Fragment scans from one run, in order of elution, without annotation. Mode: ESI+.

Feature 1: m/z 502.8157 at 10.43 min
133.0832;100
327.2001;49
484.1929;31
501.1664;31
107.0491;24
309.1822;21
292.1302;21
459.2634;20
347.0947;19
384.0678;19
390.0981;19
439.2153;19
271.1649;19
231.0945;15
326.1020;15
424.1680;15
298.0771;15
336.2319;15
291.0958;15
339.1545;15
248.0886;14
483.1561;14
265.1329;14
283.2073;14
270.1122;14
395.1189;14
421.0895;14
273.0669;13
295.1169;13
300.0467;13
331.0922;13
332.0853;13
392.1952;13
500.2385;13
366.1856;13
270.1812;13

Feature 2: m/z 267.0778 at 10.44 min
130.0379;100
120.0454;96
249.0609;76
123.0960;39
102.0271;26
103.0411;25
115.0588;23
146.0185;23
122.0742;21
116.0412;18
92.0357;17
104.0500;15
147.0238;15
137.0380;15
159.0815;14
250.0644;14
95.0577;14
177.0965;14
251.1763;14
90.0266;14
124.0962;14
121.0710;13
138.0723;13
132.0477;12
263.0982;12
129.0726;11
117.0536;10
253.1185;10
105.0632;10
135.0939;10
106.0509;10
109.0583;9
265.0471;9
140.0374;9
116.1271;9
264.0031;9

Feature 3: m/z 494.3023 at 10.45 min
120.0438;100
492.1718;37
293.1430;26
267.0794;25
326.0702;22
103.0440;21
299.0945;21
355.0896;20
477.1663;20
133.0951;16
476.2162;16
479.1477;16
279.1057;15
460.1934;15
132.0403;14
294.1055;14
474.2418;13
297.1578;13
335.1055;13
268.1695;12
404.1222;12
302.1324;12
321.1965;11
475.1972;11
368.1496;10
89.0509;10
432.1360;10
119.0761;10
95.0718;10
289.1299;10
286.1483;9
313.1309;9
91.0488;9
157.0771;9
280.1323;9
290.1321;9

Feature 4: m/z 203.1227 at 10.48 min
144.0796;100
115.0529;76
117.0605;58
143.0719;32
116.0571;19
91.0493;12
145.0822;12
118.0620;8
142.0630;6
128.0506;6
103.0501;5
127.0535;5
155.0604;5
129.0492;4
102.0444;3
89.0329;2
126.0451;2
104.0483;2
146.0627;2
92.0529;2
90.0409;1

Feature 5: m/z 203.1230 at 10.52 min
144.0803;100
115.0524;67
117.0599;53
143.0727;25
116.0562;17
145.0824;13
91.0494;12
118.0629;7
127.0533;5
128.0539;5
155.0612;4
142.0650;4
103.0517;4
129.0510;4
89.0337;2
126.0451;2
102.0434;2
104.0502;1
90.0403;1
92.0543;1
146.0731;1

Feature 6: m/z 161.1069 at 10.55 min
105.0716;100
118.0689;99
117.0515;82
91.0572;73
132.0874;53
104.0440;49
144.0724;36
115.0521;35
103.0563;33
128.9500;20
155.1588;15
102.9772;10
142.0511;6

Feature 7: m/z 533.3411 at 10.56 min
133.0862;100
397.2368;45
265.1360;31
327.2000;28
371.2188;27
353.2136;26
309.1827;22
283.1592;22
503.2885;18
518.1519;16
531.2446;16
130.0653;15
316.1633;15
266.1539;13
335.1206;11
117.0902;11
120.0454;11
393.1483;11
385.1409;11
500.1480;11
340.0989;10
95.0473;10
372.0932;10
113.0562;10
515.1343;10
289.1151;10
263.0879;10
332.1057;10
315.0903;10
348.1132;9
486.2946;9

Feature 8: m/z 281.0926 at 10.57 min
281.0915;100
263.0793;45
144.0778;25
117.0613;11
116.0492;10
120.0436;9
264.0824;9
115.0534;6
143.0664;5
262.0715;4
105.0346;3
118.0664;2
91.0468;2
145.0771;2
104.0404;2
121.0487;2
146.0527;1
103.0495;1
132.0401;1
279.1150;1
92.0474;1
128.0570;1
89.0330;1
265.0875;1
203.1294;1
147.0642;1
129.0557;1
110.0574;1
148.0385;1
155.0776;1
90.0280;1
109.0415;1
107.0578;1
166.0612;1
190.0613;1

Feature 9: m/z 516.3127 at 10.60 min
103.0390;100
514.1964;58
133.0809;48
317.1539;46
271.1516;40
294.1260;38
316.1460;34
497.1712;34
358.0561;34
307.1302;32
379.1229;32
498.1843;31
267.0951;28
428.2276;28
281.0969;27
265.1280;25
484.1845;24
309.0862;24
321.0945;24
323.0904;24
427.1205;23
297.1020;23
144.0740;22
361.0812;22
298.1477;21
120.0456;21
174.0876;21
381.1206;21
436.1095;21
292.1134;20
335.0829;20
113.0512;19
146.0180;19
261.0709;19
299.0959;19
397.1111;19

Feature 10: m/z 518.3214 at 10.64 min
120.0403;100
516.1471;80
381.0906;55
419.1147;48
322.0797;43
300.1628;43
316.1722;42
264.0846;41
91.0528;40
105.0682;40
411.1455;39
320.0760;38
403.1227;38
516.3044;37
342.0787;36
492.2670;34
139.0471;33
288.0691;33
500.1647;33
301.0899;32
220.8530;32
281.1842;32
368.1222;32
458.0608;31
343.1243;30
333.1068;30
247.1042;29
103.0305;29
271.1451;28
286.0771;28
313.2092;28
426.1009;28
476.2178;28
499.1502;28
515.2057;28
314.0576;27

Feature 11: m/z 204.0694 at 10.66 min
115.0525;100
117.0603;95
144.0782;71
143.0773;45
116.0522;35
91.0460;25
106.0588;17
162.0543;17
134.0537;16
120.0409;16
103.0511;13
155.0608;12
92.0508;12
145.0779;10
127.0509;9
118.0638;9
89.0326;9
104.0394;8
107.0529;8
93.0565;8
135.0551;8
105.0617;8
129.0452;7
138.0461;6
123.0831;5
130.0354;5
95.0049;5
131.0649;5
122.0343;5
128.0537;5
137.0475;5
142.0602;5
170.0683;5
102.0305;5
140.0454;4
132.0520;4

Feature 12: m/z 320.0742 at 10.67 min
286.0575;100
120.0436;92
302.1051;79
303.1114;39
105.0698;37
263.0711;37
130.0565;34
288.0580;33
117.0683;29
262.0993;28
276.1695;23
301.1697;23
318.1340;21
132.0730;20
118.0715;20
276.1058;20
300.1444;19
249.1898;18
158.1018;16
277.1308;16
109.0922;16
304.9893;16
113.0364;16
188.0885;16
260.0976;16
283.1580;15
91.0518;15
275.1077;15
104.0557;14
271.1174;14
285.1376;13
304.1527;13
115.0511;13
234.1584;13
273.1223;13
287.0377;13

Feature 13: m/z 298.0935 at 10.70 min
130.0630;100
120.0430;40
116.0484;21
103.0552;9
117.0535;7
204.0643;6
106.0643;6
134.0626;5
119.0373;5
148.0402;4
132.0796;4
162.0576;3
128.0511;3
91.0471;3
146.0461;3
104.0347;2
144.0444;2
121.0549;2
145.0536;2
90.0391;2
280.1242;2
105.0547;1
131.0708;1
113.0274;1
108.0461;1
92.0352;1
102.0277;1
205.0767;1
118.0556;1
107.0644;1
279.1083;1
258.0743;1

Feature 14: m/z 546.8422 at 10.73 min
300.1689;100
130.0577;53
545.1642;47
271.1656;46
353.2108;38
327.1111;32
334.1360;31
513.2112;31
337.0981;29
301.1728;29
354.2136;28
177.1042;27
275.1482;27
133.0860;27
327.2030;26
279.1306;26
365.0998;26
530.2767;25
498.0868;25
359.1002;24
295.1174;24
510.1370;23
352.1081;22
304.1038;22
286.0699;21
293.1481;21
544.2129;21
120.0396;21
278.1933;20
320.0721;20
272.0813;20
529.1961;20
142.0502;20
313.0709;19
531.1493;19
165.0814;19

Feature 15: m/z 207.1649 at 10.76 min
118.0608;100
106.0603;70
120.0498;51
92.0528;48
78.0314;46
104.0376;44
107.0524;43
131.1291;40
138.0470;39
91.0469;31
148.0222;30
121.0792;26
115.0455;19
148.1953;19
123.0768;15
107.8808;13
108.0549;12
105.0027;6

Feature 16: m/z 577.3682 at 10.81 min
133.0839;100
397.2430;40
353.2219;38
265.1650;33
327.1976;25
371.2208;22
434.2063;20
274.1071;19
343.1453;18
358.1781;16
107.0874;15
120.0457;15
349.1494;15
321.0837;14
441.2768;14
485.3026;14
304.1132;14
415.2509;13
138.0128;13
270.0889;13
289.0839;12
286.0982;12
342.0830;12
453.3354;12
131.0717;12
320.0775;12
522.2280;12
573.3469;12
117.0817;11
309.1792;11
94.0544;11
575.3620;11
328.2020;11
130.0695;11
283.1768;11
337.0809;11

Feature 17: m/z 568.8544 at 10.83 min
133.0848;100
353.2145;80
271.1550;66
309.1739;55
279.0901;45
554.1647;44
298.1638;42
300.1271;39
567.1661;39
327.2078;38
553.2186;37
397.2335;36
113.0517;35
388.2150;35
131.0658;34
268.0880;33
303.0913;33
296.1391;32
130.0675;31
95.0733;29
299.1248;28
412.2661;28
301.0958;28
366.1364;27
349.1267;27
275.1124;26
282.1310;26
317.0847;25
550.1251;25
368.0701;24
380.1159;24
415.2325;24
274.0743;24
283.1349;24
370.1157;24
417.1242;24

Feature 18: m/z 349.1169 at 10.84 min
349.1160;100
287.0825;12
288.0812;6
259.0842;5
333.0911;5
331.1180;4
263.0808;4
313.0959;3
260.0928;3
347.1010;3
301.1003;3
303.1095;3
330.0908;3
105.0609;3
262.0713;3
319.0771;3
103.0538;3
130.0593;2
304.1313;2
285.1033;2
320.0673;2
132.0455;2
332.1466;2
284.0881;2
120.0683;2
278.1142;2
347.2339;2
106.0806;2
297.2177;2
329.1206;2
109.0751;2
333.2126;2
272.1758;2
314.0953;2
286.0728;2
275.0855;2

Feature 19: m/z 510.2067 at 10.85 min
510.2027;100
373.1468;71
508.1425;56
508.2769;45
120.0364;38
312.1046;32
355.1221;28
492.2229;24
327.1181;23
302.1041;22
133.0845;17
265.0952;17
105.0548;15
325.0949;15
146.0956;14
267.0664;14
295.1044;14
462.2083;14
122.0743;14
493.1397;14
331.1418;13
112.0276;13
339.0706;13
473.3694;13
255.0897;13
314.1217;13
372.1210;13
121.0405;12
463.1742;12
277.0925;12
279.1440;12
288.0817;12
297.0961;12
494.1777;12
362.1263;12
145.0829;12

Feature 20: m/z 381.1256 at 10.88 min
347.0989;100
348.1082;45
381.1262;34
317.0822;21
379.1227;20
363.0975;16
136.0440;15
361.1157;14
273.0671;13
301.0931;13
302.1056;12
105.0322;11
365.1928;9
146.0636;9
338.1432;9
271.0766;9
301.1855;9
120.0415;8
110.0631;8
289.0934;8
318.1772;7
336.1080;7
349.1007;7
272.0940;7
306.1140;7
378.1859;7
130.0609;6
345.1838;6
365.1102;6
265.0758;6
314.0944;6
325.1656;6
108.0395;6
304.1055;6
362.1872;6
114.0620;6

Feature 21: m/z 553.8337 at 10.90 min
552.2183;100
130.0711;69
300.1730;68
293.1486;61
536.1989;50
295.1461;42
371.0990;39
283.1735;39
109.0954;37
357.0960;37
396.1104;35
521.1613;34
278.0895;33
293.2716;32
103.0347;31
327.1103;30
338.1289;30
372.1480;29
407.1205;29
551.2418;29
335.1261;29
297.1299;28
301.1092;28
486.2645;28
337.9076;27
268.0878;26
289.1042;26
279.1402;26
292.1748;26
476.1865;26
534.1502;26
347.1942;25
416.1154;25
435.1547;25
420.1514;25
537.1945;25

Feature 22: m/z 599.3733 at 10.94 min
300.1669;100
130.0623;49
301.1742;22
397.2326;13
345.1292;13
133.0837;13
327.1832;11
376.1845;11
274.1105;11
327.1341;10
309.2043;7
283.1790;7
353.2088;7
441.2759;6
335.1012;6
120.0377;6
399.2472;5
425.1156;4
131.0686;4
584.2003;4
355.2308;4
371.1416;4
265.1765;4
346.1302;4
310.1833;4
562.4211;4
287.1766;3
311.1636;3
285.1036;3
570.2485;3
463.1213;3
591.3409;3
294.1071;3
347.1614;3
478.0742;3
486.2874;3

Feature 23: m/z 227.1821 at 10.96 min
114.0903;100
115.0530;61
98.0931;41
154.1562;40
113.0355;25
86.0914;21
116.0429;12
94.0633;9
107.0843;8
112.1001;8
155.0659;8
199.1817;7
109.0868;7
105.0633;7
127.0520;6
144.1024;6
119.0688;6
133.0479;6
93.0680;6
111.1053;6
152.0467;6
126.0386;5
104.0199;5
126.1053;5
97.0628;5
129.0804;5
182.0513;5
124.0681;5
131.0150;5
110.0965;5
155.1732;5
99.1018;4
121.0516;4
182.1653;4
154.0580;4
96.0789;4

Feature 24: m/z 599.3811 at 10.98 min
345.1300;100
327.1214;85
300.1710;53
376.1851;40
133.0865;32
301.1801;32
311.1573;32
274.1158;31
285.1161;29
328.1158;27
353.2164;27
309.1780;25
130.0616;24
390.1958;21
344.1432;21
287.1702;20
346.1292;20
329.0798;19
115.0922;19
397.2383;18
335.1129;16
597.1522;14
272.1280;14
324.1124;14
121.0688;13
368.1371;13
114.0901;13
529.3192;13
265.0853;12
581.2545;12
325.0808;12
265.1573;11
131.0698;11
283.1737;11
270.1174;11
286.1073;11

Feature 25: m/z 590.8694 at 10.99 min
133.0851;100
589.2229;88
282.1244;73
293.1462;64
318.1313;63
309.1771;58
274.1059;57
315.1251;56
353.1937;53
286.0905;49
347.1235;47
335.1155;41
339.0754;40
397.2529;39
386.1412;38
326.1286;37
575.3157;37
334.1344;37
379.0782;36
300.1245;35
278.1326;34
588.2264;34
328.1953;32
322.1243;32
444.1346;31
351.0966;30
478.1069;30
271.0596;29
446.1503;29
98.0868;29
576.2792;29
283.1734;28
297.1117;28
571.1218;28
415.2289;27
327.1908;27

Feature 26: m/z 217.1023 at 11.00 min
120.0462;100
107.0506;83
145.0726;75
104.0490;55
118.0639;35
108.0605;28
109.0697;27
91.0493;24
132.0463;22
105.0486;21
93.0476;17
129.0496;16
103.0464;16
116.0527;13
121.0892;13
117.0623;11
203.0695;10
154.0580;10
130.0577;10
102.0357;10
94.0566;10
142.0509;9
128.0448;8
122.0585;8
157.0639;8
92.0455;8
110.0733;8
115.0472;8
106.0375;8
136.0683;7
135.0282;7
96.0830;7
114.0338;6
131.0525;6
174.1224;5
150.0965;4

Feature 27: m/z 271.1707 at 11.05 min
116.1051;100
128.0681;12
98.0920;11
117.1093;7
99.0799;3
269.1881;3
129.0725;2
152.1099;2
121.0757;1

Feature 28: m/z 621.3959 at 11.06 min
133.0829;100
335.1028;73
353.2100;43
397.2401;33
336.0954;31
105.0644;24
327.1920;24
605.2361;23
273.7351;21
271.1554;21
281.0959;20
573.3375;18
395.1955;18
286.1800;18
304.1725;17
485.2909;17
441.2711;17
619.2515;17
344.1320;16
380.1055;16
562.3519;16
487.1147;16
582.1959;16
303.1238;16
542.1005;16
619.3923;16
263.0965;15
309.1893;15
117.0912;15
337.1633;15
357.1836;15
371.2251;15
396.1593;15
602.1842;15
317.0904;14
321.0946;14

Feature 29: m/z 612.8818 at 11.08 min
344.1443;100
611.1939;67
133.0850;59
390.1945;49
309.1839;43
271.1633;34
313.1427;34
281.1270;34
595.2006;33
331.1054;31
312.1532;31
121.0418;30
327.1706;30
416.1225;30
596.1846;29
335.1219;29
404.2143;29
340.1008;28
610.1934;28
271.0942;27
146.0564;27
371.2253;26
150.0514;26
353.2137;26
282.0651;24
293.1534;23
411.0393;23
275.1057;23
132.0807;22
314.1281;22
323.1771;22
578.2420;22
310.1414;21
476.1493;21
380.1013;20
387.1715;20

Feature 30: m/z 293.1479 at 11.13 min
293.1447;100
120.0410;29
276.1544;8
114.0265;8
109.0968;7
277.1404;5
105.0648;5
121.0758;5
107.0505;4
265.1154;4
104.0549;4
162.0066;4
264.1010;4
261.0717;4
99.0402;4
279.1015;4
106.0677;3
256.0230;3
263.0821;3
129.0493;3
98.0489;3
128.0555;3
102.1049;3
182.0900;3
214.0912;3
291.1099;3
115.0519;3
262.0779;3
131.0798;3
277.0168;3
92.0433;3
291.2365;2
279.6976;2
137.0506;2
272.9702;1

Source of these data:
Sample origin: Streptomyces
Mass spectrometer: micrOTOF-Q II
This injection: material: bacterial culture extract; method: C18 reverse phase, ESI positive, micrOTOF-Q II; extract: ethyl acetate; medium: A1 liquid medium; insecticidal activity class: A
Project: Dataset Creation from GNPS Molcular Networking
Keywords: Marine, Bacteria
Accession: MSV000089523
